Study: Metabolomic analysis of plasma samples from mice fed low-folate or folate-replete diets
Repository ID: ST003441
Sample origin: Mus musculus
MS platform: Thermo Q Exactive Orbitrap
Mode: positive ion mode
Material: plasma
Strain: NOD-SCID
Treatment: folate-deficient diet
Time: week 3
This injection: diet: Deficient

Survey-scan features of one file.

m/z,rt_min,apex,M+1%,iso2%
126.074,2.63,2.8e5,-,-
116.016,2.63,2.3e5,-,-
87.062,2.63,1.7e5,-,-
127.050,2.63,1.6e5,-,-
87.623,2.63,1.5e5,-,-
89.842,2.63,1.2e5,-,-
183.113,2.63,1.2e5,-,-
161.096,2.63,1.0e5,-,-
824.555,2.63,9.8e4,-,-
857.584,2.63,8.9e4,-,-
251.000,2.65,1.1e5,-,-
896.768,2.65,9.7e4,-,-
251.037,2.67,5.1e5,-,-
198.112,2.67,1.4e5,-,-
227.183,2.67,1.2e5,-,-
237.911,2.67,1.0e5,-,-
239.164,2.67,1.0e5,-,-
184.097,2.67,9.1e4,-,-
153.127,2.67,8.4e4,-,-
100.076,2.69,6.7e5,-,-
86.096,2.69,1.7e5,-,-
183.102,2.69,1.2e5,-,-
792.588,2.69,1.2e5,-,-
283.165,2.69,1.2e5,-,-
235.169,2.69,1.1e5,-,-
797.587,2.69,1.1e5,-,-
237.148,2.69,1.1e5,-,-
502.293,2.69,9.6e4,-,-
85.065,2.71,2.2e5,-,-
87.063,2.71,1.4e5,-,-
224.037,2.71,1.3e5,-,-
165.102,2.71,1.0e5,-,-
132.102,2.73,5.1e5,-,-
204.186,2.73,4.4e5,-,-
175.087,2.73,2.2e5,-,-
163.079,2.73,1.5e5,-,-
177.112,2.73,9.0e4,-,-
116.071,2.75,7.3e5,-,-
128.107,2.75,3.4e5,-,-
212.013,2.75,1.7e5,-,-
199.108,2.75,1.3e5,-,-
249.185,2.75,1.2e5,-,-
122.071,2.75,1.2e5,-,-
140.071,2.75,1.1e5,-,-
127.039,2.77,5.3e5,-,-
186.076,2.77,3.6e5,-,-
203.178,2.77,3.2e5,-,-
173.117,2.77,1.1e5,-,-
346.310,2.77,8.5e4,-,-
181.097,2.79,4.4e5,-,-
231.143,2.79,2.3e5,-,-
123.117,2.79,1.6e5,-,-
136.100,2.79,1.6e5,-,-
732.608,2.79,1.3e5,-,-
298.096,2.79,1.2e5,-,-
304.165,2.79,1.1e5,-,-
358.207,2.79,1.0e5,-,-
202.190,2.81,8.2e5,-,-
202.188,2.81,7.5e5,-,-
202.104,2.81,4.2e5,-,-
202.167,2.81,3.3e5,-,-
300.180,2.81,1.2e5,-,-
210.112,2.81,1.1e5,-,-
245.095,2.83,7.7e5,-,-
102.091,2.83,7.6e5,-,-
139.087,2.83,1.3e5,-,-
401.247,2.83,1.1e5,-,-
92.732,2.83,1.1e5,-,-
118.086,2.85,1.0e6,-,-
85.065,2.85,3.5e5,-,-
211.108,2.85,1.4e5,-,-
109.076,2.85,1.0e5,-,-
154.123,2.85,9.1e4,-,-
226.068,2.87,1.2e6,11,-
246.187,2.87,1.8e5,-,-
251.048,2.87,1.5e5,-,-
83.049,2.87,1.5e5,-,-
873.770,2.87,1.1e5,-,-
174.055,2.87,8.8e4,-,-
273.084,2.87,8.7e4,-,-
202.258,2.89,3.6e5,-,-
103.087,2.89,3.4e5,-,-
101.071,2.89,1.6e5,-,-
225.069,2.89,1.3e5,-,-
838.558,2.89,1.1e5,-,-
127.087,2.89,1.1e5,-,-
173.081,2.89,1.0e5,-,-
124.059,2.91,8.4e5,-,-
212.106,2.91,3.2e5,-,-
99.055,2.91,1.3e5,-,-
151.087,2.91,1.1e5,-,-
206.175,2.93,3.5e5,-,-
178.107,2.93,1.2e5,-,-
848.767,2.93,1.0e5,-,-
816.641,2.93,9.8e4,-,-
413.212,2.95,1.4e5,-,-
371.315,2.95,1.1e5,-,-
183.102,2.95,1.1e5,-,-
180.102,2.95,1.0e5,-,-
166.123,2.95,9.8e4,-,-
